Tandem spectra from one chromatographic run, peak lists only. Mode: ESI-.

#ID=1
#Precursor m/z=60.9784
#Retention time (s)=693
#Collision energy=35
ion 60.991: 999

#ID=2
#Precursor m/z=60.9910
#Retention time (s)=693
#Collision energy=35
ion 60.991: 999

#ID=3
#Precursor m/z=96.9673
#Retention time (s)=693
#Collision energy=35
ion 78.957: 999
ion 96.967: 193

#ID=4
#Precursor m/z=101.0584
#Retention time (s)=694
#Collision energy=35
ion 56.994: 52
ion 60.991: 11
ion 101.058: 999

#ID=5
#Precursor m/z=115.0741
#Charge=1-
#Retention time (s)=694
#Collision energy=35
ion 59.012: 25
ion 71.012: 169
ion 71.048: 8
ion 83.012: 236
ion 115.074: 999

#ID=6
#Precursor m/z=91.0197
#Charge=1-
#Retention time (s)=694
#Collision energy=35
ion 59.965: 52
ion 74.989: 999
ion 75.960: 62
ion 75.988: 38
ion 91.020: 310

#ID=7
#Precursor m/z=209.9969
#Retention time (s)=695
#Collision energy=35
ion 68.994: 979
ion 104.994: 263
ion 112.935: 468
ion 118.979: 260
ion 120.974: 257
ion 121.027: 228
ion 127.170: 241
ion 149.826: 219
ion 166.052: 494
ion 166.992: 999

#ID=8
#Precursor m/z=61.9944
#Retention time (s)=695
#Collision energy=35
ion 60.991: 999
ion 61.986: 456

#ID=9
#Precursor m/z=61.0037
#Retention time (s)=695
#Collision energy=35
ion 60.991: 999

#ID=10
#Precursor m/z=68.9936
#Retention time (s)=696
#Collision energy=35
ion 54.012: 9
ion 58.577: 11
ion 68.994: 999

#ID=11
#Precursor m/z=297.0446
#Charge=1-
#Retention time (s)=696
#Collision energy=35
ion 92.999: 52
ion 149.007: 999
ion 150.007: 71
ion 199.967: 106
ion 223.025: 61
ion 264.982: 525
ion 265.982: 80
ion 281.013: 266
ion 282.993: 99
ion 297.045: 928

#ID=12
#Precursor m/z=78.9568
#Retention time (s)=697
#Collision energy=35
ion 78.917: 8
ion 78.957: 999

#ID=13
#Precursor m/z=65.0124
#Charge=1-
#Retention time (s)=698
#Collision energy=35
ion 63.991: 8
ion 64.005: 14
ion 65.012: 999

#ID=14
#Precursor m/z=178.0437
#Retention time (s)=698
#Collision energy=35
ion 78.957: 165
ion 90.045: 92
ion 91.048: 290
ion 117.027: 38
ion 118.011: 107
ion 134.035: 141
ion 135.038: 999
ion 136.041: 48

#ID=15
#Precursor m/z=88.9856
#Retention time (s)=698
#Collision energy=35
ion 60.991: 999
ion 73.009: 44
ion 88.986: 750

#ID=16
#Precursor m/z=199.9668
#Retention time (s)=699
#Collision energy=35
ion 74.005: 568
ion 80.963: 999
ion 112.935: 163
ion 120.010: 347
ion 136.005: 708
ion 199.967: 464

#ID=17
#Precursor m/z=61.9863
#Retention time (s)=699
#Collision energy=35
ion 56.901: 14
ion 61.986: 999

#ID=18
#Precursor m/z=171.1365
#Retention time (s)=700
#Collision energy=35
ion 78.957: 45
ion 96.958: 22
ion 127.074: 70
ion 171.137: 999

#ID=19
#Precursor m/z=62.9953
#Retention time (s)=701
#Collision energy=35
ion 61.986: 999
ion 62.995: 71

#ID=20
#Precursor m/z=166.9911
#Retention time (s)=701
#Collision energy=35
ion 68.994: 999
ion 166.991: 85

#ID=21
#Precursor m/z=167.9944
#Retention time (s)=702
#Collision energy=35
ion 68.994: 999
ion 69.997: 33

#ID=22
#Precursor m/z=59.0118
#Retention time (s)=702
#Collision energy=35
ion 59.012: 999

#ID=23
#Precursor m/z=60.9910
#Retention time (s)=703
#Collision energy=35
ion 60.991: 999

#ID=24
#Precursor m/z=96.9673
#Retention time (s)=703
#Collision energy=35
ion 78.957: 999
ion 96.967: 208

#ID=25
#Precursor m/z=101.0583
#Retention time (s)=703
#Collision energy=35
ion 56.994: 46
ion 60.991: 20
ion 101.058: 999

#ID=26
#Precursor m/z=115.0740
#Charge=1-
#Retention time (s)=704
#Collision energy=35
ion 59.012: 22
ion 59.022: 10
ion 71.012: 149
ion 83.012: 252
ion 88.997: 10
ion 104.004: 9
ion 115.074: 999

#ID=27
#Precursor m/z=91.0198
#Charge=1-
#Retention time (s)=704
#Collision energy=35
ion 59.965: 54
ion 74.989: 999
ion 75.960: 71
ion 75.988: 34
ion 91.020: 348

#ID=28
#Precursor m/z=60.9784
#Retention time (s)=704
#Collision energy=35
ion 60.991: 999

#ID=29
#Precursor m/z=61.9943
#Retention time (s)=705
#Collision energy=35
ion 60.991: 999
ion 61.986: 486

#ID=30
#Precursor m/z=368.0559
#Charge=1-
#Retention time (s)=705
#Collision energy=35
ion 74.005: 907
ion 78.957: 153
ion 86.022: 438
ion 120.010: 177
ion 127.085: 165
ion 128.033: 999
ion 151.982: 300
ion 169.059: 164
ion 171.075: 600
ion 249.053: 280

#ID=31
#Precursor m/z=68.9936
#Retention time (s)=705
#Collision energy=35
ion 50.002: 8
ion 68.994: 999

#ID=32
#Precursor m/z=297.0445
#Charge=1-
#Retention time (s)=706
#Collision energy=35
ion 74.989: 49
ion 149.007: 999
ion 150.006: 69
ion 223.026: 58
ion 264.982: 525
ion 265.983: 111
ion 281.013: 226
ion 282.014: 63
ion 282.993: 77
ion 297.045: 911

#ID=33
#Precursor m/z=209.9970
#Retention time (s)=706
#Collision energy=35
ion 68.994: 999
ion 78.957: 196
ion 80.963: 164
ion 104.994: 599
ion 112.935: 202
ion 121.027: 253
ion 166.052: 626
ion 166.992: 374
ion 170.985: 631
ion 176.786: 175

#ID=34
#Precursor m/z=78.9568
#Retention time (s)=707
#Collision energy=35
ion 78.917: 8
ion 78.957: 999

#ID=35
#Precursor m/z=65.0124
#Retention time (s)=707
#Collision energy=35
ion 63.991: 8
ion 64.005: 16
ion 65.012: 999

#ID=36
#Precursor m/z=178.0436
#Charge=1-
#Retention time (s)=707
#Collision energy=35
ion 78.957: 67
ion 90.045: 97
ion 91.048: 300
ion 117.027: 41
ion 118.011: 117
ion 134.035: 133
ion 135.038: 999
ion 136.041: 48

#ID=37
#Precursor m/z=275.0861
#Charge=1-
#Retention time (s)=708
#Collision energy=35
ion 96.958: 170
ion 102.054: 270
ion 127.049: 68
ion 128.033: 999
ion 134.035: 51
ion 135.038: 122
ion 146.043: 744
ion 195.075: 66
ion 239.065: 67
ion 275.086: 70

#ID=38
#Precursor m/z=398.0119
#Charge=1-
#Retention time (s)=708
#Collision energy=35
ion 64.950: 295
ion 74.005: 999
ion 86.022: 284
ion 120.010: 213
ion 123.054: 899
ion 151.982: 316
ion 155.026: 701
ion 201.032: 668
ion 233.003: 365
ion 235.019: 258

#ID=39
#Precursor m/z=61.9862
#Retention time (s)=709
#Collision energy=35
ion 60.991: 999
ion 61.986: 474

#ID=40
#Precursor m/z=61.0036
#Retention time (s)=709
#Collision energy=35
ion 60.991: 999

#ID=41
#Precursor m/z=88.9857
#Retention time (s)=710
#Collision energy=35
ion 59.012: 58
ion 60.991: 999
ion 73.009: 37
ion 73.962: 35
ion 88.986: 636

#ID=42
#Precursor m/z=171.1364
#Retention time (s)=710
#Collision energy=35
ion 78.957: 55
ion 96.958: 22
ion 119.899: 5
ion 127.074: 72
ion 127.979: 7
ion 171.137: 999

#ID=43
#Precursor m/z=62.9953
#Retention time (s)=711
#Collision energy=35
ion 61.986: 999
ion 62.995: 91

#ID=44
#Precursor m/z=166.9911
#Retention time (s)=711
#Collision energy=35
ion 68.994: 999
ion 166.991: 34

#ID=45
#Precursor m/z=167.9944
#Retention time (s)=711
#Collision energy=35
ion 68.994: 999
ion 69.997: 30

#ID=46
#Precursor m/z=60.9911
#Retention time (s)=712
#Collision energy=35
ion 60.991: 999

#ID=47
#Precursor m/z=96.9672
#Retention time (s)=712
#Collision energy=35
ion 78.957: 999
ion 96.967: 217

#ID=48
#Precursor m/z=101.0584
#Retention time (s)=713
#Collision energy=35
ion 56.994: 55
ion 60.991: 9
ion 101.058: 999

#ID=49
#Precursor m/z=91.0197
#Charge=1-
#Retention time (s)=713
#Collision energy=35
ion 59.965: 50
ion 74.989: 999
ion 75.960: 49
ion 75.988: 42
ion 91.020: 263

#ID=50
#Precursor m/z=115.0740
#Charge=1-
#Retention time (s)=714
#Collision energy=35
ion 59.012: 11
ion 71.012: 152
ion 83.012: 236
ion 84.015: 9
ion 84.996: 8
ion 115.074: 999

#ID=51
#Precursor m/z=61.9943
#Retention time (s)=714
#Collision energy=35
ion 60.991: 999
ion 61.986: 455

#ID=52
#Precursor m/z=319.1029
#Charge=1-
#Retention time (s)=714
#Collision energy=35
ion 102.054: 288
ion 111.054: 115
ion 128.033: 999
ion 129.037: 45
ion 146.043: 631
ion 172.050: 53
ion 190.061: 61
ion 213.086: 72
ion 241.080: 92
ion 319.103: 53

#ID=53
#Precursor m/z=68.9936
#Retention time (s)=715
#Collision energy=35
ion 51.971: 8
ion 67.053: 10
ion 68.994: 999

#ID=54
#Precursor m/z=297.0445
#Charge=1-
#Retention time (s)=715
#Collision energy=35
ion 92.999: 45
ion 149.007: 999
ion 150.007: 67
ion 223.025: 57
ion 264.982: 477
ion 265.983: 89
ion 281.013: 231
ion 282.014: 35
ion 282.993: 99
ion 297.045: 670

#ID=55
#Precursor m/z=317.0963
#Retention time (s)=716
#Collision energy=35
ion 102.054: 284
ion 127.049: 61
ion 128.033: 999
ion 129.037: 56
ion 146.043: 602
ion 188.053: 65
ion 213.086: 95
ion 223.027: 34
ion 224.026: 35
ion 225.023: 33

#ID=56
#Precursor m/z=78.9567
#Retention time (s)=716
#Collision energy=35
ion 78.917: 10
ion 78.957: 999

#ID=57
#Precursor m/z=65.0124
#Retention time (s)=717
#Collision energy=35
ion 63.990: 8
ion 64.005: 10
ion 65.012: 999

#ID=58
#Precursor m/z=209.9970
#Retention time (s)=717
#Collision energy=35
ion 50.969: 110
ion 68.994: 999
ion 80.963: 320
ion 104.993: 213
ion 112.935: 157
ion 121.027: 279
ion 166.052: 350
ion 166.992: 597

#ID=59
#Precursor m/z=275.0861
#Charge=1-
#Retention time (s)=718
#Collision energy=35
ion 102.054: 306
ion 127.049: 57
ion 128.033: 999
ion 129.036: 32
ion 146.043: 813
ion 169.096: 42
ion 195.075: 75
ion 239.065: 68
ion 257.075: 44
ion 275.086: 82

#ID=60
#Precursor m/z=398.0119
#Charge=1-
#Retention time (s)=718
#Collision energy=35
ion 64.950: 284
ion 74.005: 999
ion 86.022: 258
ion 120.010: 193
ion 123.054: 937
ion 151.982: 325
ion 155.026: 808
ion 201.031: 668
ion 233.004: 363
ion 235.019: 223

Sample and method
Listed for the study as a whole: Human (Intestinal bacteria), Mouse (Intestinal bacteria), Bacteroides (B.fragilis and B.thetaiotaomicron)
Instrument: Thermo Q-Exactive HF
Run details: treatment: 13C-labelled inulin tracer; method: HILIC-HRMS; time: 24 h; material: microbial cells
Dataset: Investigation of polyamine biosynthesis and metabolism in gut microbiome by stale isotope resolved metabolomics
